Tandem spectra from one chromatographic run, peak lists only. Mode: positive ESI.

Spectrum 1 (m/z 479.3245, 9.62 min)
98.9832/1.000,100.9853/0.085,124.9373/0.142,153.0975/0.079,171.1374/0.076,226.2372/0.073,227.2011/0.142,233.1701/0.076,255.2850/0.088,267.1767/0.278,268.1705/0.085,285.1785/0.082,305.1512/0.079,311.1317/0.132,429.2845/0.076,436.3637/0.088,476.3251/0.173,479.3207/0.868

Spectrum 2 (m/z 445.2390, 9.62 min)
147.1187/0.056,165.0872/0.064,228.0847/0.072,274.9890/0.061,290.0751/0.051,299.1528/0.056,313.0563/0.048,341.1942/0.160,342.2073/0.059,345.0963/0.091,399.2415/0.307,400.2394/0.104,402.3225/0.059,443.2646/0.198,443.3301/0.476,445.2406/1.000

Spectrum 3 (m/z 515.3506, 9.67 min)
101.0680/0.039,123.0424/0.047,142.9965/0.047,181.0822/0.047,205.2023/0.042,264.9940/0.032,279.9897/0.037,313.1925/0.054,342.7457/0.034,381.3755/0.042,385.2050/0.049,435.3535/0.039,468.3672/0.059,512.2169/0.067,512.3434/0.040,512.4184/0.040,512.5062/0.162,515.3573/1.000

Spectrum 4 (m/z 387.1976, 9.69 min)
80.9466/0.056,108.9867/0.063,283.1444/0.040,341.1847/0.063,369.1963/0.043,385.2528/0.315,387.2020/1.000

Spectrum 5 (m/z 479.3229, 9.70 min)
87.0395/0.064,89.0603/0.132,98.9836/0.818,116.9942/0.118,124.9362/0.058,175.1340/0.064,217.9340/0.050,256.2556/0.058,267.1688/0.083,309.1297/0.062,311.1270/0.101,435.3597/0.137,447.3493/0.054,473.3379/0.064,477.2379/0.075,477.2933/0.075,477.3560/0.064,479.3201/1.000

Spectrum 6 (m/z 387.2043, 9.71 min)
119.0529/0.375,148.1221/0.312,159.0146/0.275,341.1878/1.000,371.2281/0.225,385.1421/0.200,385.2636/0.662

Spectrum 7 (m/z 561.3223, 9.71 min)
124.0398/0.061,124.0870/0.116,125.0694/0.121,172.1294/0.053,182.0609/0.050,253.1406/0.102,282.2772/0.170,310.3027/0.055,327.3336/0.053,355.1293/0.045,383.2971/0.047,401.2101/0.057,458.9696/0.048,473.2810/0.060,515.3204/0.082,559.3818/0.812,559.5234/0.231,561.3237/1.000

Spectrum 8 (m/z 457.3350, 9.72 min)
97.0663/0.610,178.0928/0.463,289.1394/0.488,293.1196/0.439,315.1821/0.488,336.1047/0.488,401.1428/0.805,413.3810/0.561,415.2245/0.439,416.2901/0.610,451.1739/0.488,455.2647/0.610,455.3406/1.000

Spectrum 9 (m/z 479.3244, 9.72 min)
98.9837/0.466,124.9372/0.038,165.0826/0.037,194.0817/0.045,267.1795/0.064,268.1731/0.048,283.1740/0.034,299.0751/0.038,311.1346/0.110,329.1434/0.044,361.2308/0.032,421.3233/0.034,434.8858/0.038,435.3581/0.120,442.3215/0.048,476.2935/0.038,476.3888/0.037,479.3248/1.000

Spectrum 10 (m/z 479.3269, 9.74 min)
87.0439/0.076,98.9809/0.550,124.9405/0.058,245.0966/0.079,267.1727/0.287,271.0342/0.050,309.1201/0.047,311.1207/0.056,311.1491/0.070,312.1306/0.076,395.9404/0.067,454.8262/0.050,476.4031/0.067,477.2868/0.076,477.3635/0.047,479.3287/1.000

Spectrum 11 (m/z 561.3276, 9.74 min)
124.0877/0.165,135.1183/0.057,227.1982/0.063,255.2323/0.076,282.2755/0.124,310.3084/0.148,457.2879/0.086,515.3237/0.095,516.3290/0.074,519.0079/0.076,532.6320/0.063,536.8903/0.063,544.3263/0.059,555.8304/0.068,559.2995/0.122,559.3821/0.671,559.5223/0.209,561.3250/1.000

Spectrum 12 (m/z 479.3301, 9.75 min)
88.0399/0.045,98.9844/0.355,99.0464/0.039,116.9899/0.055,125.0730/0.032,142.9495/0.037,164.0731/0.036,231.1605/0.041,237.2793/0.039,240.0303/0.034,267.1701/0.133,268.1208/0.071,311.1268/0.083,312.1383/0.034,393.1989/0.045,421.2296/0.031,435.3517/0.065,479.3257/1.000

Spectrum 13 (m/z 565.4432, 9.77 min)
133.0974/0.024,206.1177/0.027,227.1940/0.049,239.2449/0.017,282.2811/0.079,283.2819/0.075,299.3129/0.039,310.3083/0.127,311.3125/0.033,327.3390/0.043,483.0629/0.019,561.5703/0.017,562.3206/0.024,562.5626/0.020,563.3340/0.082,563.3744/0.027,563.4774/0.022,565.4448/1.000

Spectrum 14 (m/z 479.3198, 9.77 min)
90.9769/0.051,95.0862/0.038,98.9631/0.054,98.9841/0.537,116.9893/0.045,124.9372/0.097,221.2289/0.047,229.1586/0.029,267.1743/0.074,310.1812/0.035,311.1390/0.155,312.1225/0.032,348.2777/0.030,435.3772/0.036,436.2641/0.033,436.3602/0.059,477.4155/0.089,479.3259/1.000

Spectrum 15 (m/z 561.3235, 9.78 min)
88.0455/0.049,96.9212/0.042,124.0884/0.084,162.9964/0.040,227.1978/0.075,241.0972/0.039,255.2330/0.121,282.2786/0.084,299.3067/0.040,367.1096/0.050,411.2704/0.097,459.0134/0.049,475.1137/0.040,516.3169/0.049,559.3773/0.901,559.5251/0.116,559.6248/0.057,561.3250/1.000

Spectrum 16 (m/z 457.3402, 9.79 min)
80.9432/0.081,86.0389/0.081,141.0901/0.081,186.9068/0.084,291.1120/0.077,321.1431/0.077,338.1502/0.074,400.2939/0.057,411.2781/0.098,420.1726/0.071,428.4583/0.098,436.4432/0.162,437.4228/0.057,455.2826/0.054,455.3268/0.054,455.3661/0.081,457.3401/1.000

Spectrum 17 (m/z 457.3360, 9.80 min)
112.9670/0.077,155.0020/0.121,190.8984/0.097,199.0547/0.087,271.1519/0.064,289.1672/0.114,290.9588/0.094,314.1961/0.097,353.2297/0.057,373.1764/0.081,407.2878/0.104,412.2656/0.064,418.9983/0.107,436.3795/0.070,438.3006/0.087,454.3183/0.054,457.3421/1.000

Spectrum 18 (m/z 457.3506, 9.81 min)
135.1189/0.076,157.1013/0.067,271.2506/0.052,287.1389/0.055,315.2996/0.057,353.2339/0.052,386.9866/0.048,387.2420/0.052,401.1347/0.067,411.2655/0.043,454.4503/0.093,455.2433/0.043,457.3497/1.000

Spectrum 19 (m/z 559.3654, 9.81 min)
87.0425/0.607,124.0890/1.000,125.0692/0.270,125.0887/0.303,178.0950/0.348,199.9895/0.337,362.3089/0.326,479.3228/0.438,494.9909/0.382,515.0161/0.292,520.9308/0.303,538.5223/0.382,555.4268/0.315,556.3671/0.382,556.4200/0.382,556.4384/0.505,556.4941/0.315,557.3719/0.775

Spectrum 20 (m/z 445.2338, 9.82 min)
118.0837/0.067,133.0819/0.088,140.0684/0.048,219.2015/0.053,228.2714/0.048,284.1767/0.048,306.1624/0.055,341.1933/0.040,353.2048/0.044,357.2002/0.071,386.9852/0.050,399.2395/0.141,400.2444/0.097,442.3557/0.063,443.1423/0.053,443.2589/0.095,443.3229/0.284,445.2401/1.000

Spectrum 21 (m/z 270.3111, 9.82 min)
135.0043/0.045,197.1318/0.057,270.3125/1.000

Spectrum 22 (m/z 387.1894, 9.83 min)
164.1555/0.123,219.1211/0.170,241.1759/0.129,339.2160/0.146,339.3077/0.152,360.2723/0.117,385.1955/0.140,385.2586/1.000

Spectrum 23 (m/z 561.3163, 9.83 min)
98.9836/0.063,124.0873/0.186,125.0952/0.112,151.0333/0.054,176.1322/0.065,227.2028/0.099,265.1651/0.063,268.0956/0.056,282.2789/0.152,309.3177/0.063,310.3079/0.213,354.9885/0.076,457.2706/0.090,469.3221/0.054,515.3179/0.229,519.5221/0.103,559.3792/1.000,559.5124/0.087

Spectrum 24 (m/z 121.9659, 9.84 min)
80.9473/0.323,121.9673/1.000

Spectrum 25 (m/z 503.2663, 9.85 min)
97.0658/0.651,102.1273/0.605,369.2275/0.372,399.2262/0.558,447.2547/0.419,457.2895/1.000,458.2933/0.721,501.2547/0.372,501.3323/0.930,501.3776/0.535

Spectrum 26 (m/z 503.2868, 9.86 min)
87.0435/0.045,119.0761/0.047,131.0681/0.037,157.0187/0.027,163.9963/0.039,169.1235/0.051,261.2982/0.043,311.3068/0.064,313.2980/0.035,389.2230/0.045,418.9776/0.029,428.2047/0.029,457.2692/0.108,463.1133/0.034,501.1244/0.040,501.2894/0.040,501.3706/0.157,503.2837/1.000

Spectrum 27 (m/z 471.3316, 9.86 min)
165.9130/0.098,268.0947/0.108,311.0843/0.071,425.1826/0.064,452.3453/0.064,455.4195/0.095,468.4171/0.163,468.4662/0.078,469.2265/0.061,469.3156/0.142,471.3318/1.000

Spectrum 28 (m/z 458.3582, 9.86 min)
137.0126/0.467,313.1653/0.367,343.1848/0.367,365.1613/0.317,411.2758/1.000,415.2289/0.383,417.2005/0.283,430.1370/0.317,455.3288/0.417,455.7542/0.317

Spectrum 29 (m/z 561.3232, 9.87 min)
124.0929/0.071,125.0895/0.059,149.1280/0.039,282.2572/0.033,284.2774/0.055,310.3040/0.086,436.3744/0.038,442.2444/0.034,481.9281/0.033,515.3227/0.055,526.3156/0.038,539.9558/0.035,544.5106/0.040,558.3644/0.051,559.1970/0.046,559.3807/1.000,559.5170/0.116,561.3259/0.818

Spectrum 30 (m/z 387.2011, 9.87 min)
151.0689/0.064,163.1476/0.079,181.0808/0.097,200.0721/0.085,267.0351/0.125,295.1904/0.064,339.6929/0.070,341.1916/0.173,343.1915/0.079,345.1675/0.049,347.9938/0.049,371.2246/0.112,385.2172/0.067,385.2543/0.356,387.2006/1.000

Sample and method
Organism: Homo sapiens
MS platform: maXis impact HD
Preparation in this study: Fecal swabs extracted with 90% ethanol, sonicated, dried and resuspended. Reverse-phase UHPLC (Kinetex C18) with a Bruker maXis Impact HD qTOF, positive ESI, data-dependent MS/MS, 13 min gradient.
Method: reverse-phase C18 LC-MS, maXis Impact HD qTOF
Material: stool (fecal swab)
Extract: 90% ethanol-water
Data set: American Gut Phase 1 - Metabolomics
